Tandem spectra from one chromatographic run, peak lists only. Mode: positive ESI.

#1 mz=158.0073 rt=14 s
79.0044; 100 | 80.0369; 12 | 84.0845; 10 | 88.9394; 12 | 88.9864; 12 | 89.9476; 9 | 94.9958; 11 | 95.9813; 9 | 97.0142; 93 | 97.9815; 31
97.9992; 11 | 104.0000; 27 | 106.9695; 26 | 106.9972; 37 | 109.0772; 9 | 112.0630; 9 | 115.9775; 15 | 116.9522; 12 | 116.9821; 19 | 118.9479; 12
120.0172; 9 | 123.0168; 9 | 124.0168; 11 | 124.9791; 33 | 125.0074; 39 | 131.0916; 9 | 133.8900; 13 | 133.9833; 51 | 134.1554; 13 | 134.9843; 11
135.9999; 19 | 140.1499; 16 | 142.9909; 98 | 143.9870; 20 | 147.9686; 15 | 155.9939; 9

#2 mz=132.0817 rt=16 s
84.0847; 4 | 84.9671; 6 | 85.0561; 2 | 86.0820; 2 | 86.1036; 10 | 87.0471; 2 | 87.0629; 14 | 87.0863; 5 | 88.0306; 5 | 88.0695; 2
90.0616; 87 | 91.0653; 10 | 102.0976; 3 | 114.0727; 12 | 115.0544; 2 | 116.0775; 2 | 123.1219; 2 | 132.0823; 100

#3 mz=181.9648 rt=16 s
81.0382; 6 | 82.0755; 4 | 84.0506; 9 | 84.0891; 12 | 85.0332; 4 | 85.0486; 4 | 86.0993; 6 | 88.0471; 4 | 91.0615; 95 | 92.0643; 9
93.0749; 4 | 95.0559; 33 | 97.9727; 4 | 103.0606; 8 | 105.0496; 4 | 105.0799; 4 | 107.0344; 3 | 107.0567; 3 | 108.0813; 4 | 109.0826; 4
110.1021; 6 | 112.0931; 4 | 119.0571; 41 | 120.0547; 5 | 123.0478; 44 | 131.9803; 3 | 136.0806; 100 | 137.0229; 4 | 137.0804; 4 | 138.0669; 4
138.9961; 5 | 147.0462; 5 | 158.0173; 5 | 164.1080; 5 | 165.0586; 15 | 165.1030; 3

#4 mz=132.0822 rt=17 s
86.0777; 3 | 86.1036; 46 | 87.0623; 17 | 87.0857; 8 | 88.0275; 4 | 90.0618; 100 | 102.0976; 5 | 114.0722; 8 | 115.0564; 7 | 132.0826; 100

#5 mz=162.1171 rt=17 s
78.0190; 2 | 83.0937; 2 | 84.0513; 22 | 84.9661; 7 | 85.0351; 45 | 85.0941; 2 | 102.0984; 37 | 102.9742; 1 | 103.0444; 41 | 103.0999; 1
103.8488; 1 | 103.9921; 2 | 104.9809; 2 | 116.0067; 2 | 116.0785; 2 | 117.0622; 3 | 120.0867; 7 | 123.0528; 2 | 124.9989; 1 | 130.0582; 5
134.0730; 3 | 137.0475; 2 | 147.0299; 3 | 151.0433; 2 | 162.1169; 100

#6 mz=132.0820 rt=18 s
84.0519; 2 | 85.0555; 5 | 86.0643; 2 | 86.0771; 4 | 86.1034; 82 | 87.0617; 13 | 87.0857; 5 | 88.0275; 2 | 90.0615; 100 | 91.0618; 4
102.0973; 3 | 114.0745; 6 | 115.0545; 2 | 132.0820; 88

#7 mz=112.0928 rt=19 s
82.0596; 4 | 83.0673; 13 | 95.0318; 3 | 95.0673; 100 | 96.0713; 4 | 112.0926; 12

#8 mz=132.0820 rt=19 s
84.9668; 6 | 85.0541; 6 | 86.0519; 3 | 86.0828; 4 | 86.1032; 100 | 87.0612; 7 | 87.0857; 5 | 87.1073; 6 | 90.0616; 97 | 91.0632; 4
102.0957; 2 | 103.0573; 2 | 114.0725; 7 | 115.0552; 3 | 132.0820; 79

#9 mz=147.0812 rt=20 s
84.0514; 100 | 84.0876; 33 | 85.0567; 2 | 85.0895; 2 | 102.0620; 3 | 130.0558; 19 | 130.0908; 4

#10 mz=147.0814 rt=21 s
84.0514; 100 | 84.0882; 32 | 84.9681; 3 | 85.0367; 4 | 85.0546; 2 | 102.0628; 5 | 130.0552; 15 | 130.0918; 4 | 131.0574; 3 | 147.0822; 3

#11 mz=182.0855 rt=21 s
74.9363; 2 | 77.0454; 3 | 84.0874; 5 | 84.9650; 8 | 86.0926; 2 | 91.0326; 5 | 91.0607; 100 | 92.0639; 10 | 92.0871; 3 | 93.0194; 3
93.0760; 2 | 94.0461; 3 | 95.0557; 47 | 97.0163; 3 | 97.9751; 3 | 98.9903; 4 | 103.0589; 5 | 105.0520; 5 | 107.0556; 15 | 109.0708; 5
110.0796; 3 | 113.9682; 4 | 116.9906; 3 | 117.0618; 3 | 118.0698; 4 | 119.0545; 56 | 123.0489; 40 | 136.0809; 98 | 137.0840; 7 | 138.9924; 3
144.0032; 3 | 147.0466; 3 | 151.1387; 3 | 165.0575; 14 | 166.0572; 3 | 182.0861; 9

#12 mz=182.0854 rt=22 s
83.0706; 4 | 84.9674; 17 | 90.9564; 5 | 91.0613; 99 | 92.0653; 6 | 94.0704; 4 | 95.0557; 48 | 97.0144; 6 | 103.0492; 4 | 105.0509; 19
107.0551; 10 | 108.0860; 5 | 110.0784; 4 | 111.0313; 13 | 113.9715; 12 | 115.9882; 4 | 116.9970; 4 | 118.9423; 4 | 119.0553; 79 | 120.0604; 4
121.0155; 5 | 123.0491; 75 | 124.0562; 4 | 125.0064; 5 | 131.9742; 5 | 134.9540; 4 | 136.0817; 100 | 136.9379; 6 | 137.0830; 12 | 138.9939; 4
142.9910; 7 | 147.0493; 6 | 149.9910; 4 | 157.0049; 5 | 165.0594; 12 | 182.0857; 16

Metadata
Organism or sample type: Mus musculus
Mass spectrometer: impact
Study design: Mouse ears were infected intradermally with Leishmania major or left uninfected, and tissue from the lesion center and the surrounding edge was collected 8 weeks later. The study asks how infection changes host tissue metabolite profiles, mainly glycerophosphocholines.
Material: ear tissue, lesion site or matched center
Treatment: uninfected control
Extract: organic (dichloromethane:methanol 3:1)
Time: 8 weeks post-infection
Study: Leishmania major ear infection Apr 2017
